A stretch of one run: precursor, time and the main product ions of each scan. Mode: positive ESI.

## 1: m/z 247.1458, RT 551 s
vs [>70%]: [124.0484]
m [10-30%]: [107.0202, 148.0531, 165.0806, 184.8606]
w [<10%]: [82.8971, 104.9493, 107.9241, 125.0519, 163.0025, 205.0777]

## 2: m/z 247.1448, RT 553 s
vs [>70%]: [124.0482]
m [10-30%]: [148.0514, 184.8618]
w [<10%]: [80.9014, 125.0509, 149.0569, 165.0810]

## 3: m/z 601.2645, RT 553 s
vs [>70%]: [519.2593]
m [10-30%]: [184.8606, 520.2624]
w [<10%]: [104.9503, 107.9255, 124.0492, 132.9502, 262.8446, 266.8728, 284.7999, 354.8347, 521.2612, 543.9024, 561.9037, 579.9216, 580.9229, 581.9299, 598.4432]

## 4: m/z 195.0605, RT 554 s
vs [>70%]: [138.0301]
s [30-70%]: [195.0608]
m [10-30%]: [110.0295, 123.0030]
w [<10%]: [83.0121, 108.9976, 139.0335]

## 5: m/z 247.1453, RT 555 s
vs [>70%]: [124.0487]
m [10-30%]: [125.0494, 148.0541, 165.0847]
w [<10%]: [82.8986, 83.0139, 107.0183, 107.9257, 184.8631, 189.0847, 190.0929]

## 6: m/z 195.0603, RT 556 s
vs [>70%]: [138.0302]
m [10-30%]: [110.0296, 123.0042, 195.0605]
w [<10%]: [83.0130, 108.9981, 139.0315]

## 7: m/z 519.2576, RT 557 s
vs [>70%]: [519.2573]
m [10-30%]: [184.8620]
w [<10%]: [80.8993, 82.8965, 140.8653, 185.8552, 242.8259, 244.8221, 256.8038, 258.7954, 302.7871]

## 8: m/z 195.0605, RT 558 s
vs [>70%]: [138.0300]
m [10-30%]: [110.0301, 123.0035, 195.0605]
w [<10%]: [83.0123, 108.9983, 139.0326]

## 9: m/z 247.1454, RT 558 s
vs [>70%]: [124.0486]
s [30-70%]: [148.0528]
m [10-30%]: [125.0486]
w [<10%]: [107.9250, 165.0816, 202.0608, 232.0773]

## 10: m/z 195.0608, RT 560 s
vs [>70%]: [138.0303]
m [10-30%]: [110.0300, 123.0038, 195.0608]
w [<10%]: [83.0130, 108.9987, 139.0328]

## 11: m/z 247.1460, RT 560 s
vs [>70%]: [124.0487]
s [30-70%]: [148.0533]
m [10-30%]: [107.0176, 165.0800]
w [<10%]: [83.0123, 107.9247, 125.0492, 149.0548, 184.8576, 189.0861, 230.1159]

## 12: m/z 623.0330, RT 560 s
vs [>70%]: [623.0338]
s [30-70%]: [540.0038]
m [10-30%]: [228.9618, 393.9628, 413.9677, 415.9645, 455.9806, 475.9846, 477.9880, 541.0095, 558.0149]
w [<10%]: [184.8617, 186.9654, 242.8237, 244.8237, 290.9085, 331.9391, 351.9473, 399.0583, 457.9748, 493.9993, 559.0179]

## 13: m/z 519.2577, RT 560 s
vs [>70%]: [519.2576]
m [10-30%]: [104.9504, 186.9679, 228.9617, 268.9792]
w [<10%]: [120.9459, 128.9155, 146.9508, 182.8665, 184.8599, 185.8634, 187.9729, 188.9441, 189.9406, 204.9122, 214.9474, 226.8537, 266.8692, 269.9839, 270.9487, 353.0735, 357.1339]

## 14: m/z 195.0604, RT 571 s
vs [>70%]: [138.0303]
s [30-70%]: [195.0605]
m [10-30%]: [110.0299, 123.0039, 132.9211, 150.9348]
w [<10%]: [70.9079, 83.0132, 90.9026, 108.9980, 111.0335, 139.0335, 142.9187, 148.9391]

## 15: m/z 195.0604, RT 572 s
vs [>70%]: [138.0302]
s [30-70%]: [195.0599]
m [10-30%]: [110.0296, 123.0038, 150.9350]
w [<10%]: [83.0129, 90.9021, 108.9973, 131.9234, 132.9212, 139.0331, 142.9186, 149.9376]

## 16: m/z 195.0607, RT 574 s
vs [>70%]: [138.0302]
m [10-30%]: [110.0296, 123.0038, 132.9215, 150.9354, 195.0608]
w [<10%]: [70.9071, 72.8867, 83.0130, 90.9021, 108.9979, 131.9249, 139.0333, 142.9187, 148.9383, 149.9373, 168.9485, 185.9202, 187.9158]

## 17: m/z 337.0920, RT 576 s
vs [>70%]: [292.9679]
s [30-70%]: [98.9317, 116.9463, 274.9568]
m [10-30%]: [134.9593, 179.9332, 197.9490, 215.9624, 250.9542, 252.9493, 256.9427, 270.8892, 288.8943]
w [<10%]: [101.9077, 119.9193, 152.9746, 160.9702, 234.9392, 236.9671, 244.8847, 264.8919, 290.8924]

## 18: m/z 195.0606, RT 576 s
vs [>70%]: [138.0302]
s [30-70%]: [195.0610]
m [10-30%]: [110.0298, 123.0040, 132.9212, 150.9349]
w [<10%]: [70.9070, 72.8869, 83.0128, 90.9023, 100.8999, 108.9982, 139.0331, 142.9188, 148.9386, 168.9478, 169.8874, 185.9205]

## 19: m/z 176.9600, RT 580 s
vs [>70%]: [98.9315]
s [30-70%]: [116.9462, 134.9599]
m [10-30%]: [94.9646, 115.9650, 152.9742]
w [<10%]: [71.9008, 85.9564, 99.9353, 103.9718, 107.9345, 110.0296, 111.0144, 124.9723, 125.9482, 149.0489]

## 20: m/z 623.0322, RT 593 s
vs [>70%]: [540.0032, 623.0320]
m [10-30%]: [393.9619, 415.9651, 455.9816, 475.9875, 477.9850, 558.0139]
w [<10%]: [289.9254, 331.9402, 351.9496, 413.9675, 457.9736, 541.0043]

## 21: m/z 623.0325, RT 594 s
vs [>70%]: [540.0036, 623.0330]
m [10-30%]: [393.9604, 455.9800, 475.9868, 477.9822, 558.0153]
w [<10%]: [331.9396, 351.9512, 353.9402, 413.9697, 415.9628, 541.0067]

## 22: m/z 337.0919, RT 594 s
vs [>70%]: [197.9472, 215.9605]
s [30-70%]: [101.9069, 179.9351]
m [10-30%]: [98.9319, 116.9465, 119.9202, 137.9342, 155.9490, 194.9726, 198.9651, 274.9553, 292.9699, 337.0941]
w [<10%]: [134.9580, 160.9702, 176.9610, 180.9498, 196.9696, 212.9838, 216.9604, 217.9567]

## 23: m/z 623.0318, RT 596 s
vs [>70%]: [540.0026, 623.0322]
m [10-30%]: [393.9614, 455.9801, 475.9870, 477.9833, 558.0146]
w [<10%]: [289.9263, 331.9397, 351.9453, 413.9690, 415.9630, 457.9792, 478.9850, 541.0076]

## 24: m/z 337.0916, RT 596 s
vs [>70%]: [197.9476, 215.9605]
s [30-70%]: [98.9314, 101.9068, 179.9344]
m [10-30%]: [116.9456, 119.9213, 134.9590, 137.9342, 176.9601, 194.9730, 196.9704, 200.9367, 337.0883]
w [<10%]: [160.9713, 178.9563, 182.9243, 198.9616, 200.9893, 212.9871, 216.9583, 292.9678]

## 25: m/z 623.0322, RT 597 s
vs [>70%]: [540.0024, 623.0314]
m [10-30%]: [393.9605, 415.9622, 455.9801, 475.9886, 477.9835, 558.0142]
w [<10%]: [287.9287, 289.9265, 331.9395, 351.9474, 413.9669, 478.9853, 541.0057]

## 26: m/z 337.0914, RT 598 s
vs [>70%]: [197.9465, 215.9606]
s [30-70%]: [101.9062, 179.9351]
m [10-30%]: [98.9313, 116.9468, 119.9201, 137.9352, 155.9467, 160.9704, 176.9588, 178.9579, 194.9730, 196.9712, 200.9889, 216.9568, 292.9689, 337.0910]
w [<10%]: [134.9604, 182.9226, 198.9628, 212.9875]

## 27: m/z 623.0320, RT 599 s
vs [>70%]: [540.0031, 623.0325]
s [30-70%]: [477.9843]
m [10-30%]: [393.9608, 413.9691, 415.9646, 455.9821, 475.9877, 558.0145]
w [<10%]: [289.9249, 291.9216, 331.9405, 333.9366, 351.9484, 541.0015, 559.0193]

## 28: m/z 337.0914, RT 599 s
vs [>70%]: [197.9479, 215.9601]
s [30-70%]: [101.9065, 179.9346]
m [10-30%]: [98.9329, 116.9459, 119.9207, 137.9354, 160.9703, 176.9608, 194.9733, 196.9691, 212.9847, 216.9571, 292.9697, 337.0944]
w [<10%]: [134.9587, 198.9470, 199.9443, 217.9562, 258.9515, 274.9582]

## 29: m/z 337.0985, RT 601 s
vs [>70%]: [197.9519, 215.9647]
s [30-70%]: [101.9089, 179.9379]
m [10-30%]: [98.9330, 116.9490, 119.9223, 137.9375, 160.9748, 176.9623, 178.9577, 194.9768, 196.9734, 198.9669, 199.9505, 216.9616, 258.9599, 337.0978]
w [<10%]: [134.9637, 200.9412, 200.9932, 212.9886]

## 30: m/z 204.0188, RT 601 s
vs [>70%]: [160.9735]
m [10-30%]: [124.0035, 142.9599, 145.9474, 146.9913]
w [<10%]: [78.9743, 122.0231, 124.9757, 127.0030, 137.9855, 144.0013, 145.9848, 152.9602, 160.0473, 161.9783, 162.9900, 163.9608, 164.9596, 178.9860, 181.0000, 183.0202, 200.9920]

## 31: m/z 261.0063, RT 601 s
vs [>70%]: [200.9953]
s [30-70%]: [98.9340, 156.9982, 182.9810, 185.9698]
m [10-30%]: [116.9484, 134.9626, 138.9835, 158.9743, 167.9548]
w [<10%]: [101.9089, 102.9267, 140.9648, 140.9807, 152.9792, 176.9806, 183.9813, 184.9755, 198.9466, 201.9975, 202.9900, 216.9611]

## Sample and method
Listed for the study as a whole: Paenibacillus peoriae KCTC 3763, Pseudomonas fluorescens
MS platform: impact HD
Material: ground coffee culture extract
Time: day 1
Extract: 50% methanol in water
Data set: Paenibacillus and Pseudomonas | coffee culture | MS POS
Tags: Coffee, Microbial culture
Accession: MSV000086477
